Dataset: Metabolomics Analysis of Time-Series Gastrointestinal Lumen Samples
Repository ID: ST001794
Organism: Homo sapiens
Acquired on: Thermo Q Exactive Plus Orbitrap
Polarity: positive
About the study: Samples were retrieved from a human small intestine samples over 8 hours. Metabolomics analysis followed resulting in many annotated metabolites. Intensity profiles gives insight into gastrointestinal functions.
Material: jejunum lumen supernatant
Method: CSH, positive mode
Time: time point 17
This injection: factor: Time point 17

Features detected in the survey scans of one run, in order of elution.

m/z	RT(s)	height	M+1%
346.882	536	1.1e5	-
196.161	537	1.7e5	-
197.168	538	1.1e5	-
214.151	538	5.1e5	-
196.119	539	1.1e5	-
139.123	540	7.6e5	-
198.197	540	1.4e5	-
214.146	541	7.6e5	-
278.894	541	1.7e5	-
533.528	541	2.4e5	42
180.160	541	1.3e5	-
214.110	542	3.5e5	-
215.106	542	1.1e5	-
414.870	542	1.1e5	-
1055.303	542	2.1e5	103
1054.301	542	1.9e5	-
385.380	542	1.3e5	-
291.244	542	1.3e5	-
158.020	542	1.5e5	-
379.918	542	1.1e5	-
195.187	543	1.5e5	-
159.027	543	1.4e5	-
913.749	543	1.2e5	-
214.064	544	2.3e5	-
214.113	544	1.9e5	-
602.862	545	1.3e5	-
214.037	545	3.7e5	-
125.987	546	1.4e5	-
214.120	546	1.3e5	-
214.031	547	6.6e5	-
173.079	547	2.6e5	-
142.160	547	1.2e5	-
805.553	547	1.1e5	-
138.128	548	1.6e5	-
196.160	548	1.6e5	-
321.261	548	1.2e5	-
412.855	549	1.2e5	-
214.147	549	7.7e5	-
158.020	549	1.4e5	-
198.197	550	1.3e5	-
196.181	550	1.6e5	-
215.106	550	1.3e5	-
139.124	551	8.0e5	-
142.004	551	4.1e5	-
422.328	552	1.4e5	-
198.178	552	3.0e5	-
214.068	552	2.3e5	-
214.117	552	1.4e5	-
666.838	553	1.2e5	-
803.547	553	7.1e5	-
430.245	553	3.8e5	-
626.351	553	1.5e5	-
302.142	554	1.4e5	-
252.233	554	1.1e5	-
214.035	554	7.0e5	-
196.181	554	1.5e5	-
214.954	554	1.3e5	-
198.135	554	1.2e5	-
297.263	555	1.4e5	-
214.031	556	6.3e5	11
214.146	556	7.4e5	-
196.162	556	1.5e5	-
214.064	557	1.7e5	-
198.197	557	1.2e5	-
218.152	558	1.2e5	-
566.891	560	1.6e5	-
124.087	560	1.2e5	-
366.374	560	1.2e5	-
241.223	561	1.1e5	-
214.958	561	1.9e5	-
159.027	562	1.4e5	-
158.020	562	1.3e5	-
142.004	562	3.9e5	-
157.084	562	1.1e5	-
187.062	563	3.9e5	-
197.168	563	1.2e5	-
128.954	563	1.1e5	-
214.106	564	5.0e5	-
196.160	564	1.8e5	-
213.229	564	1.9e5	-
213.233	564	1.1e5	-
209.202	565	1.6e5	-
139.123	566	7.8e5	-
214.151	566	5.1e5	-
252.047	566	2.4e5	-
304.262	566	1.8e5	-
1129.321	566	1.7e5	65
1128.320	566	1.5e5	-
449.156	566	1.1e5	-
381.300	566	1.1e5	-
214.148	566	7.6e5	-
125.987	566	1.2e5	-
196.181	567	1.6e5	-
177.022	567	1.1e5	-
198.178	568	3.0e5	-
771.608	569	2.3e5	-
766.652	569	1.4e5	-
180.103	569	1.4e5	-
238.069	569	1.1e5	-
490.871	570	1.3e5	-
196.119	570	1.1e5	-
214.032	571	7.1e5	-
214.113	571	2.0e5	-
214.064	571	1.8e5	-
214.120	571	1.6e5	-
142.160	571	1.1e5	-
214.116	571	1.9e5	-
901.650	571	1.7e5	32
909.755	571	1.6e5	-
214.061	571	1.5e5	-
152.144	571	1.1e5	-
885.677	572	6.4e5	73
908.751	572	1.6e5	-
302.142	572	1.4e5	-
744.854	572	1.4e5	-
399.396	572	1.2e5	-
880.722	573	3.4e5	69
243.943	573	1.4e5	-
214.035	573	6.5e5	-
214.150	573	5.7e5	-
158.020	573	1.2e5	-
702.866	574	1.5e5	-
214.145	574	6.3e5	-
770.719	575	2.0e5	-
462.875	575	1.3e5	-
1166.960	575	2.6e5	77
366.374	575	1.5e5	-
841.805	575	6.7e5	38
855.820	575	4.4e5	49
775.675	575	2.8e5	-
214.063	575	1.6e5	-
385.380	575	1.4e5	-
827.788	575	1.3e5	-
791.647	575	1.1e5	-
450.343	575	1.1e5	-
379.918	575	1.1e5	-
844.803	575	1.1e5	-
160.015	576	1.2e5	-
214.031	576	6.6e5	-
198.178	576	3.3e5	-
214.064	576	1.3e5	-
341.318	577	1.8e5	-
397.380	577	1.7e5	-
291.244	577	1.4e5	-
534.453	577	1.2e5	-
196.180	578	1.5e5	-
159.027	578	1.3e5	-
284.911	578	1.2e5	-
140.998	578	1.2e5	-
150.027	579	2.7e5	-
761.645	579	2.4e5	56
469.330	579	1.5e5	-
339.347	579	1.3e5	-
805.552	579	1.2e5	-
332.221	579	1.1e5	-
228.233	579	1.2e5	-
196.160	580	1.5e5	-
196.121	580	1.1e5	-
214.061	580	1.3e5	-
198.134	580	1.1e5	-
346.882	581	1.1e5	-
692.837	582	2.1e5	-
214.068	582	2.0e5	-
321.261	582	1.3e5	-
339.347	582	1.2e5	-
213.229	582	1.8e5	-
214.958	582	1.8e5	-
170.118	582	1.1e5	-
214.064	583	1.6e5	-
198.197	584	1.5e5	-
702.866	584	1.2e5	-
214.113	584	2.0e5	-
196.181	584	1.8e5	-
745.649	585	1.2e5	38
197.168	585	1.2e5	-
342.870	586	1.1e5	-
237.077	587	1.9e5	-
214.036	587	6.0e5	-
214.150	587	5.4e5	-
159.027	588	1.6e5	-
214.147	589	7.7e5	-
196.160	589	1.5e5	-
291.244	589	1.5e5	-
181.170	589	1.1e5	-
232.115	590	1.4e5	-
214.033	590	7.4e5	-
422.328	590	1.3e5	-
128.954	590	1.5e5	-
214.151	591	5.2e5	-
804.550	591	3.6e5	-
214.064	591	1.7e5	-
378.299	591	1.3e5	-
125.108	591	5.8e5	-
196.181	592	1.7e5	-
278.894	592	1.5e5	-
142.004	592	4.2e5	-
140.998	592	1.3e5	-
478.845	593	1.6e5	-
702.866	593	1.3e5	-
744.854	594	1.9e5	-
195.186	595	2.0e5	-
210.059	595	1.4e5	-
196.181	595	1.7e5	-
624.850	596	1.1e5	-
142.004	597	3.9e5	-
213.232	597	1.5e5	-
214.075	597	5.8e5	-
626.351	598	1.4e5	-
215.106	598	1.2e5	-
448.352	598	1.2e5	-
157.991	598	1.1e5	-
214.037	598	4.9e5	-
140.127	599	1.1e5	-
196.181	599	1.6e5	-
291.244	599	1.4e5	-
199.182	599	1.1e5	-
214.031	600	7.1e5	-
214.064	600	1.8e5	-
284.911	600	1.5e5	-
258.151	601	2.3e5	-
164.137	601	1.1e5	-
626.350	602	1.6e5	-
449.155	602	1.2e5	-
332.221	602	1.1e5	-
214.034	602	7.7e5	7
215.106	603	1.4e5	-
214.068	603	2.0e5	-
196.160	603	1.6e5	-
141.139	605	1.1e5	-
214.037	606	3.3e5	-
352.247	606	1.6e5	-
292.227	606	1.1e5	-
197.168	606	1.1e5	-
399.396	606	1.4e5	-
198.196	606	1.4e5	-
139.123	607	7.6e5	-
334.237	607	2.3e5	-
321.261	607	1.4e5	-
140.069	607	1.1e5	-
854.830	607	1.1e5	-
385.380	608	1.8e5	-
155.155	608	1.3e5	-
524.846	608	1.2e5	-
214.106	608	4.9e5	-
158.020	608	1.2e5	-
178.135	609	1.5e5	-
196.162	609	1.3e5	-
214.116	609	1.4e5	-
198.197	610	1.3e5	-
140.997	610	1.1e5	-
142.004	610	3.8e5	-
214.066	612	1.7e5	-
142.004	613	3.8e5	-
624.851	613	1.6e5	-
786.842	613	1.3e5	-
196.221	614	1.1e5	-
257.169	614	1.1e5	-
214.120	614	1.1e5	-
159.027	615	1.4e5	-
210.059	616	1.3e5	-
142.160	616	1.1e5	-
318.242	617	4.3e5	-
268.228	617	1.2e5	-
711.549	617	1.2e5	44
695.577	617	2.1e5	72
138.128	617	1.5e5	-
198.197	618	1.4e5	-
214.110	618	3.6e5	-
227.207	619	1.6e5	-
401.375	619	1.2e5	-
196.162	619	1.4e5	-
602.862	620	1.3e5	-
232.115	621	1.1e5	-
180.160	621	1.4e5	-
140.998	621	1.3e5	-
214.036	622	6.2e5	-
150.027	622	2.3e5	-
214.062	622	1.3e5	-
319.245	622	1.2e5	-
422.328	623	1.3e5	-
197.168	623	1.2e5	-
718.854	623	1.1e5	-
139.124	624	7.9e5	-
600.848	624	1.2e5	-
213.192	624	1.2e5	-
213.229	624	2.1e5	-
214.958	624	1.8e5	-
215.106	625	1.3e5	-
492.886	626	1.1e5	-
312.255	626	1.1e5	-
469.331	626	1.3e5	-
214.151	627	5.8e5	-
142.004	627	4.2e5	-
456.858	627	1.1e5	-
159.027	627	1.7e5	-
167.155	627	1.7e5	-
158.020	627	1.3e5	-
215.036	627	1.1e5	-
449.156	628	1.5e5	-
214.147	628	7.7e5	-
546.833	628	1.4e5	-
214.954	628	1.2e5	-
214.071	629	3.5e5	-
227.956	629	1.1e5	-
196.181	629	1.8e5	-
197.168	629	1.1e5	-
196.119	630	1.1e5	-
776.814	630	1.1e5	-
214.958	631	1.9e5	-
214.064	631	1.2e5	-
213.228	631	1.7e5	-
257.169	631	1.1e5	-
214.120	632	1.1e5	-
626.351	633	1.7e5	-
671.576	633	1.2e5	43
214.113	634	1.7e5	-
532.860	634	1.1e5	-
857.783	635	1.9e5	-
214.148	635	7.9e5	-
214.030	635	5.6e5	-
799.695	636	1.6e5	-
214.037	636	4.0e5	-
842.764	636	3.5e5	61
385.348	636	2.1e5	-
1167.917	636	1.5e5	-
800.717	637	5.0e5	-
856.780	637	2.1e5	-
367.337	637	1.8e5	-
158.020	637	1.2e5	-
198.196	637	1.4e5	-
619.508	638	1.9e5	26
795.618	638	1.4e5	-
130.154	638	1.1e5	-
214.106	640	5.2e5	-
180.103	640	1.2e5	-
214.033	640	7.9e5	-
186.222	640	2.1e5	-
734.827	640	1.2e5	-
346.882	640	1.1e5	-
354.896	641	2.0e5	-
198.197	641	1.4e5	-
238.069	641	1.1e5	-
194.118	642	1.9e5	-
490.872	642	1.5e5	-
369.353	642	8.0e5	30
800.717	642	7.3e5	62
793.614	642	7.0e5	61
842.764	642	5.6e5	57
856.780	642	4.0e5	54
1167.920	642	2.7e5	75
619.508	642	2.5e5	53
799.695	642	2.3e5	-
294.244	642	1.9e5	-
264.930	642	1.2e5	-
828.749	642	1.1e5	40
813.712	642	1.1e5	-
181.171	643	1.2e5	-
214.034	644	7.7e5	-
125.108	644	6.2e5	9
410.858	644	2.0e5	-
548.470	645	1.4e5	-
196.162	646	1.6e5	-
187.058	647	3.0e5	-
284.911	648	1.4e5	-
142.004	648	4.3e5	-
214.110	648	3.1e5	-
257.169	648	1.1e5	-
291.244	649	1.5e5	-
626.351	649	1.3e5	-
138.092	649	1.2e5	-
447.906	649	1.1e5	-
252.233	649	1.1e5	-
158.020	650	1.4e5	-
880.827	650	1.2e5	-
624.851	650	1.2e5	-
232.115	650	1.2e5	-
214.058	650	1.1e5	-
214.035	650	7.7e5	-
214.113	650	2.1e5	-
196.160	650	1.7e5	-
227.207	650	1.4e5	-
180.160	650	1.2e5	-
210.059	651	1.4e5	-
845.702	651	1.3e5	-
829.729	652	4.0e5	67
824.774	652	3.3e5	69
213.229	652	2.0e5	-
159.027	652	1.6e5	-
666.839	652	1.5e5	-
214.117	652	1.6e5	-
135.102	653	5.6e5	-
130.162	654	2.2e5	-
214.064	654	1.8e5	-
138.128	654	1.8e5	-
214.110	654	3.6e5	-
399.396	654	1.7e5	-
198.196	654	1.6e5	-
198.958	655	1.1e5	-
214.068	655	2.4e5	-
140.998	655	1.1e5	-
